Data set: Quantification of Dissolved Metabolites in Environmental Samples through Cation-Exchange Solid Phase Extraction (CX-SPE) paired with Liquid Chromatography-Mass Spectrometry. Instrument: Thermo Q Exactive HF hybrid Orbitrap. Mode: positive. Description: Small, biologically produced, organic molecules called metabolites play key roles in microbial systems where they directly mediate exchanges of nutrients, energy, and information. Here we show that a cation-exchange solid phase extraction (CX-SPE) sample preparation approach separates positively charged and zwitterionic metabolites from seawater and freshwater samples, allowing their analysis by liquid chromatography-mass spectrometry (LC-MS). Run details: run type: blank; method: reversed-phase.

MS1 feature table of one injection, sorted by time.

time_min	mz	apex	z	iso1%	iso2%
5.41	302.115	1.7e5	-	-	-
5.41	192.066	1.5e5	-	-	-
5.41	261.058	8.7e4	-	-	-
5.42	236.222	9.8e4	-	-	-
5.43	161.060	2.3e5	-	-	-
5.43	174.055	2.1e5	-	-	-
5.43	191.164	2.0e5	-	-	-
5.43	213.146	1.0e5	-	-	-
5.44	418.292	1.4e5	-	-	-
5.44	206.094	1.4e5	-	-	-
5.44	145.065	4.1e5	1	10	-
5.44	205.086	1.8e5	-	-	-
5.44	162.555	1.6e5	-	-	-
5.44	395.216	1.2e5	-	-	-
5.44	222.113	1.0e5	-	-	-
5.44	257.579	1.0e5	-	-	-
5.45	151.075	3.8e5	1	10	-
5.45	188.563	3.7e5	-	-	-
5.45	250.144	1.5e5	-	-	-
5.45	176.107	1.0e5	-	-	-
5.45	398.182	9.6e4	-	-	-
5.45	181.068	1.7e5	-	-	-
5.45	294.207	1.2e5	-	-	-
5.45	344.095	1.0e5	-	-	-
5.46	266.175	1.4e5	-	-	-
5.46	188.071	1.2e5	-	-	-
5.47	188.563	3.8e5	-	-	-
5.48	186.091	1.2e5	-	-	-
5.48	278.175	1.2e5	-	-	-
5.49	200.107	3.4e5	1	12	-
5.49	194.064	1.4e5	-	-	-
5.49	244.133	1.3e5	-	-	-
5.49	188.107	1.4e5	-	-	-
5.49	249.112	1.3e5	-	-	-
5.49	180.048	8.9e4	-	-	-
5.50	185.557	1.3e5	-	-	-
5.50	207.102	9.5e4	-	-	-
5.50	197.066	8.9e4	-	-	-
5.51	232.154	1.3e5	-	-	-
5.51	105.034	1.1e5	-	-	-
5.52	342.116	1.2e5	-	-	-
5.53	197.063	3.8e5	1	11	-
5.53	179.070	1.2e5	-	-	-
5.53	188.563	3.5e5	2	12	-
5.53	246.149	1.7e5	-	-	-
5.53	228.105	1.4e5	-	-	-
5.53	147.081	1.4e5	-	-	-
5.54	175.075	4.8e5	1	12	-
5.54	162.555	1.3e5	-	-	-
5.55	288.196	5.4e5	1	20	-
5.55	180.138	1.1e5	-	-	-
5.55	276.196	1.0e5	-	-	-
5.55	217.089	1.5e5	-	-	-
5.55	169.068	1.1e5	-	-	-
5.55	228.138	1.1e5	-	-	-
5.56	216.096	1.7e5	-	-	-
5.57	204.066	1.8e5	-	-	-
5.58	353.124	1.9e5	1	24	-
5.58	177.055	1.8e5	-	-	-
5.58	266.064	1.4e5	-	-	-
5.59	264.067	1.7e5	-	-	-
5.60	177.091	4.2e5	1	10	-
5.60	252.160	1.0e5	-	-	-
5.60	159.081	1.1e5	-	-	-
5.60	348.217	9.7e4	-	-	-
5.61	308.128	2.2e5	1	31	-
5.61	165.091	1.7e5	-	-	-
5.61	207.065	1.5e5	-	-	-
5.62	220.097	1.9e5	-	-	-
5.62	213.089	2.0e5	-	-	-
5.63	221.117	1.6e5	-	-	-
5.63	170.063	8.3e4	-	-	-
5.63	195.084	1.2e5	-	-	-
5.63	260.165	9.2e4	-	-	-
5.64	209.108	1.4e5	-	-	-
5.65	293.196	9.9e4	-	-	-
5.65	211.079	3.9e5	1	13	-
5.67	202.123	4.4e5	1	12	-
5.67	234.113	9.0e4	-	-	-
5.68	197.173	4.7e5	1	6	-
5.68	176.554	2.2e5	-	-	-
5.68	293.067	1.3e5	-	-	-
5.68	220.133	9.7e4	-	-	-
5.69	188.564	3.8e5	-	-	-
5.70	341.081	1.9e5	-	-	-
5.71	468.091	2.7e5	1	23	-
5.71	427.064	2.0e5	1	21	-
5.71	219.102	1.5e5	-	-	-
5.71	324.217	3.0e5	1	18	-
5.71	190.123	3.0e5	1	15	-
5.71	124.112	9.5e4	-	-	-
5.71	373.038	8.4e4	-	-	-
5.71	386.037	8.2e4	-	-	-
5.73	453.344	9.3e4	-	-	-
5.73	267.142	1.9e5	-	-	-
5.73	189.091	1.1e5	-	-	-
5.73	288.196	1.0e5	-	-	-
5.74	253.050	1.5e5	-	-	-
5.74	197.063	1.4e5	-	-	-
5.75	203.070	1.5e5	-	-	-
5.76	195.084	2.3e5	-	-	-
5.76	346.202	8.2e4	-	-	-
5.77	223.133	1.3e5	-	-	-
5.78	312.160	5.5e5	1	22	-
5.79	447.348	1.3e5	-	-	-
5.79	326.175	1.0e5	-	-	-
5.80	179.070	4.8e5	-	-	-
5.80	193.123	9.0e4	-	-	-
5.80	207.065	3.2e5	1	12	-
5.81	188.563	3.8e5	-	-	-
5.81	213.112	1.1e5	-	-	-
5.81	206.118	1.3e5	-	-	-
5.82	204.066	2.8e5	1	15	-
5.82	260.128	8.7e4	-	-	-
5.83	236.165	2.3e5	-	-	-
5.83	310.014	1.6e5	-	-	-
5.83	308.016	1.4e5	-	-	-
5.83	303.032	9.6e4	-	-	-
5.84	191.070	3.3e5	1	13	-
5.84	261.112	1.6e5	-	-	-
5.84	280.191	1.4e5	-	-	-
5.84	356.186	9.3e4	-	-	-
5.84	353.124	9.2e4	-	-	-
5.85	188.563	4.1e5	2	12	-
5.85	255.065	1.0e5	-	-	-
5.86	302.212	3.4e5	1	24	-
5.86	421.093	1.8e5	1	26	-
5.86	203.107	1.8e5	-	-	-
5.86	189.055	1.3e5	-	-	-
5.86	338.142	8.6e4	-	-	-
5.87	197.063	9.4e4	-	-	-
5.88	175.075	2.0e5	-	-	-
5.89	176.107	1.5e5	-	-	-
5.89	356.132	3.6e5	1	22	-
5.90	205.123	1.9e5	-	-	-
5.90	223.133	1.9e5	-	-	-
5.90	284.128	9.9e4	-	-	-
5.90	391.285	3.3e5	1	21	-
5.90	154.123	3.3e5	-	-	-
5.90	282.170	2.1e5	1	18	-
5.90	447.347	1.7e5	-	-	-
5.90	352.212	8.7e4	-	-	-
5.91	188.563	4.0e5	-	-	-
5.91	264.196	2.1e5	-	-	-
5.91	288.217	1.2e5	-	-	-
5.92	228.196	2.7e5	1	14	-
5.92	294.149	9.6e4	-	-	-
5.93	195.084	3.3e5	-	-	-
5.93	190.123	3.6e5	1	19	-
5.94	195.138	1.2e5	-	-	-
5.94	231.065	8.4e4	-	-	-
5.95	178.123	3.9e5	1	11	-
5.95	221.081	2.9e5	1	15	-
5.96	262.180	1.4e5	-	-	-
5.96	214.180	1.4e5	-	-	-
5.97	218.157	1.4e5	-	-	-
5.97	370.147	1.4e5	-	-	-
5.97	155.053	1.2e5	-	-	-
5.97	177.091	3.6e5	1	13	-
5.97	167.107	2.9e5	-	-	-
5.97	162.091	2.7e5	-	-	-
5.97	248.165	1.4e5	-	-	-
5.97	234.149	1.3e5	-	-	-
5.97	179.016	9.9e4	-	-	-
5.97	211.133	8.7e4	-	-	-
5.97	258.243	8.3e4	-	-	-
5.98	212.165	1.6e5	-	-	-
5.99	318.207	1.2e5	-	-	-
6.00	244.133	2.0e5	-	-	-
6.00	176.107	1.4e5	-	-	-
6.00	244.227	9.7e4	-	-	-
6.00	356.132	1.8e5	1	22	-
6.00	331.100	1.1e5	-	-	-
6.01	179.070	3.6e5	-	-	-
6.01	164.107	3.1e5	1	12	-
6.01	207.102	1.7e5	-	-	-
6.01	208.133	1.5e5	-	-	-
6.02	227.103	5.6e5	1	15	-
6.02	328.223	4.7e5	1	19	-
6.02	283.165	2.4e5	1	18	-
6.02	305.147	1.3e5	-	-	-
6.02	229.126	1.2e5	-	-	-
6.02	141.030	1.0e5	-	-	-
6.04	195.084	5.0e5	1	13	-
6.04	276.196	1.5e5	-	-	-
6.04	225.094	4.0e5	1	14	-
6.04	193.086	1.2e5	-	-	-
6.05	389.251	4.3e5	1	17	-
6.06	367.269	2.2e5	1	21	-
6.06	398.106	8.1e4	-	-	-
6.06	384.296	5.3e5	1	21	-
6.06	256.100	9.8e4	-	-	-
6.06	203.070	9.1e4	-	-	-
6.07	175.075	5.8e5	-	-	-
6.07	239.074	1.4e5	-	-	-
6.07	284.132	9.3e4	-	-	-
6.08	316.100	3.5e5	1	20	-
6.09	269.157	1.1e5	-	-	-
6.09	103.038	8.5e4	-	-	-
6.10	391.285	3.4e5	-	-	-
6.10	208.170	1.5e5	-	-	-
6.10	447.347	1.4e5	-	-	-
6.11	216.138	2.1e5	-	-	-
6.11	220.097	1.4e5	-	-	-
6.11	320.186	9.7e4	-	-	-
6.12	286.180	2.6e5	1	17	-
6.12	197.100	9.1e4	-	-	-
6.13	316.227	2.4e5	1	26	-
6.13	149.060	2.4e5	-	-	-
6.13	189.091	1.8e5	-	-	-
6.13	164.552	1.0e5	-	-	-
6.13	121.029	9.6e4	-	-	-
6.13	161.096	9.5e4	-	-	-
6.14	287.071	1.5e5	-	-	-
6.14	174.091	2.7e5	1	15	-
6.14	263.164	2.0e5	1	19	-
6.14	308.222	1.7e5	1	25	-
6.14	382.280	1.1e5	-	-	-
6.14	387.236	8.8e4	-	-	-
6.15	249.112	1.1e5	-	-	-
6.16	187.075	1.0e5	-	-	-
6.17	213.037	4.3e5	1	14	-
6.17	191.070	1.3e5	-	-	-
6.18	144.138	5.4e5	1	8	-
6.19	261.149	3.1e5	1	18	-
6.19	306.207	1.0e5	-	-	-
6.20	163.039	9.7e4	-	-	-
6.21	236.165	4.5e5	1	15	-
6.21	217.089	1.5e5	-	-	-
6.21	398.275	1.3e5	1	26	-
6.21	188.564	4.3e5	-	-	-
6.21	184.043	2.6e5	-	-	-
6.22	167.107	5.2e5	1	11	-
6.22	199.189	1.7e5	-	-	-
6.22	233.129	9.4e4	-	-	-
6.22	177.055	1.2e5	-	-	-
6.23	258.149	2.9e5	1	16	-
6.23	326.175	1.1e5	-	-	-
6.23	230.118	1.1e5	-	-	-
6.23	173.096	1.0e5	-	-	-
6.24	421.093	5.6e5	1	25	8
6.24	221.081	2.5e5	-	-	-
6.24	158.154	1.3e5	-	-	-
6.25	193.123	1.2e5	-	-	-
6.26	204.138	3.4e5	1	14	-
6.26	169.068	1.4e5	-	-	-
6.26	239.074	1.2e5	-	-	-
6.26	254.212	9.4e4	-	-	-
6.26	233.201	1.4e5	-	-	-
6.26	212.128	9.8e4	-	-	-
6.27	188.563	4.1e5	-	-	-
6.27	177.091	2.3e5	-	-	-
6.27	256.100	1.3e5	-	-	-
6.27	179.070	1.1e5	-	-	-
6.27	284.132	9.1e4	-	-	-
6.27	300.217	1.6e5	-	-	-
6.27	166.086	1.4e5	-	-	-
6.28	198.059	8.1e4	-	-	-
6.28	202.123	4.7e5	-	-	-
6.29	187.075	1.9e5	-	-	-
6.29	139.112	1.6e5	-	-	-
6.29	261.112	1.4e5	-	-	-
6.30	356.132	4.4e5	1	23	-
6.30	182.581	1.7e5	2	30	-
6.30	323.128	1.6e5	-	-	-
6.30	203.128	2.5e5	-	-	-
6.30	162.068	2.4e5	-	-	-
6.30	185.117	1.5e5	-	-	-
6.30	282.101	1.3e5	-	-	-
6.30	227.104	1.2e5	-	-	-
6.30	235.075	1.0e5	-	-	-
6.31	219.102	2.0e5	-	-	-
6.31	266.081	1.2e5	-	-	-
6.31	318.207	8.8e4	-	-	-
6.32	219.570	1.2e5	-	-	-
6.32	259.097	1.8e5	-	-	-
6.32	278.121	8.1e4	-	-	-
6.33	260.165	1.1e5	-	-	-
6.34	151.112	2.7e5	-	-	-
6.34	189.055	3.2e5	-	-	-
6.35	165.091	4.2e5	1	12	-
6.35	147.044	3.6e5	-	-	-
6.35	235.133	1.9e5	-	-	-
6.35	225.055	5.2e5	1	13	-
6.35	189.091	4.4e5	1	15	-
6.35	234.113	9.6e4	-	-	-
6.35	259.133	9.4e4	-	-	-
6.36	421.093	4.6e5	1	25	-
6.36	193.086	2.9e5	-	-	-
6.36	177.560	1.7e5	-	-	-
6.36	202.550	9.6e4	-	-	-
6.36	243.065	4.9e5	1	13	-
6.36	216.159	2.0e5	-	-	-
6.37	198.149	3.9e5	1	14	-
6.37	211.079	3.1e5	-	-	-
6.38	188.563	3.9e5	-	-	-
6.38	161.096	2.6e5	-	-	-
6.38	195.042	9.8e4	-	-	-
6.38	195.084	4.6e5	1	13	-
6.38	207.102	1.6e5	-	-	-
6.38	221.081	1.5e5	-	-	-
6.38	345.227	1.2e5	-	-	-
6.39	181.054	1.2e5	-	-	-
6.39	204.138	2.5e5	1	16	-
6.39	200.074	1.6e5	-	-	-
6.39	237.149	1.0e5	-	-	-
6.39	265.126	9.5e4	-	-	-
6.40	208.597	2.1e5	-	-	-
6.40	369.152	1.3e5	-	-	-
6.41	201.131	1.9e5	-	-	-
6.42	145.065	9.0e4	-	-	-
6.42	201.091	9.9e4	-	-	-
6.43	356.132	2.8e5	1	31	-
6.43	417.155	1.1e5	-	-	-
6.43	111.021	4.6e5	-	-	-
6.44	193.068	1.5e5	-	-	-
6.44	222.506	1.3e5	-	-	-
6.44	101.985	1.3e5	-	-	-
6.44	98.995	1.2e5	-	-	-
6.44	179.107	1.2e5	-	-	-
6.44	291.123	1.1e5	-	-	-
6.44	215.070	8.5e4	-	-	-
6.45	199.029	5.3e5	-	-	-
6.45	173.102	3.3e5	2	28	-
6.45	206.152	3.2e5	-	-	-
6.45	202.217	3.1e5	-	-	-
6.45	124.041	1.2e5	-	-	-
6.45	193.615	1.2e5	-	-	-
6.45	309.149	9.1e4	-	-	-
6.45	233.132	8.7e4	-	-	-
6.45	185.167	4.5e5	1	15	-
6.45	247.178	1.6e5	-	-	-
6.45	221.117	1.2e5	-	-	-
6.45	244.154	8.7e4	-	-	-
6.46	171.035	3.8e5	-	-	-
6.46	225.196	3.5e5	-	-	-
6.46	111.541	2.8e5	-	-	-
6.46	152.995	2.4e5	-	-	-
6.46	183.521	1.1e5	-	-	-
6.46	184.821	1.1e5	-	-	-
6.46	132.531	1.0e5	-	-	-
6.46	254.212	8.6e4	-	-	-
6.47	125.038	1.5e5	-	-	-
6.47	195.994	1.2e5	-	-	-
6.47	166.065	1.1e5	-	-	-
6.47	153.033	1.0e5	-	-	-
6.47	181.034	8.4e4	-	-	-
6.47	289.107	8.3e4	-	-	-
6.47	158.986	8.3e4	-	-	-
6.47	231.102	4.0e5	1	19	-
6.47	276.160	2.0e5	1	24	-
6.47	302.139	1.6e5	-	-	-
6.48	188.563	4.1e5	-	-	-
6.48	113.036	8.8e4	-	-	-
6.48	190.979	3.1e5	-	-	-
6.49	226.086	2.0e5	-	-	-
6.49	155.991	1.1e5	-	-	-
6.49	260.128	1.3e5	-	-	-
6.50	169.068	2.0e5	-	-	-
6.50	254.175	8.7e4	-	-	-
6.51	251.070	1.5e5	-	-	-
6.51	263.128	1.4e5	-	-	-
6.51	183.084	1.0e5	-	-	-
6.51	254.081	4.1e5	1	16	-
6.52	261.149	1.8e5	-	-	-
6.52	302.212	8.6e4	-	-	-
6.52	232.097	4.7e5	1	14	-
6.53	189.091	4.4e5	1	12	-
6.54	193.086	5.3e5	1	12	-
6.54	271.097	5.1e5	1	15	-
6.54	253.086	4.1e5	1	21	-
6.54	163.562	2.0e5	-	-	-
6.54	216.565	9.7e4	-	-	-
6.55	356.186	1.9e5	-	-	-
6.55	184.076	9.1e4	-	-	-
6.55	175.075	4.4e5	1	13	-
6.56	191.070	1.7e5	-	-	-
6.56	145.065	9.8e4	-	-	-
6.56	216.138	2.4e5	-	-	-
6.57	177.091	5.3e5	1	13	-
6.57	438.083	1.3e5	1	30	-
6.57	254.118	1.0e5	-	-	-
6.57	211.075	9.9e4	-	-	-
6.57	199.115	2.0e5	-	-	-
6.58	300.196	9.8e4	-	-	-
6.58	387.054	1.1e5	-	-	-
6.58	190.123	1.1e5	-	-	-
6.59	161.096	1.2e5	-	-	-
6.59	204.102	1.1e5	-	-	-
6.59	233.081	9.4e4	-	-	-
6.60	244.133	2.4e5	-	-	-
6.61	176.107	3.9e5	1	13	-
6.61	272.165	5.6e5	1	17	-
6.61	213.131	1.7e5	-	-	-
6.61	249.089	1.0e5	-	-	-
6.62	159.081	5.5e5	1	13	-
6.62	230.085	8.7e4	-	-	-
6.65	245.081	1.8e5	-	-	-
6.65	285.112	1.4e5	-	-	-
6.66	167.107	5.5e5	1	10	-
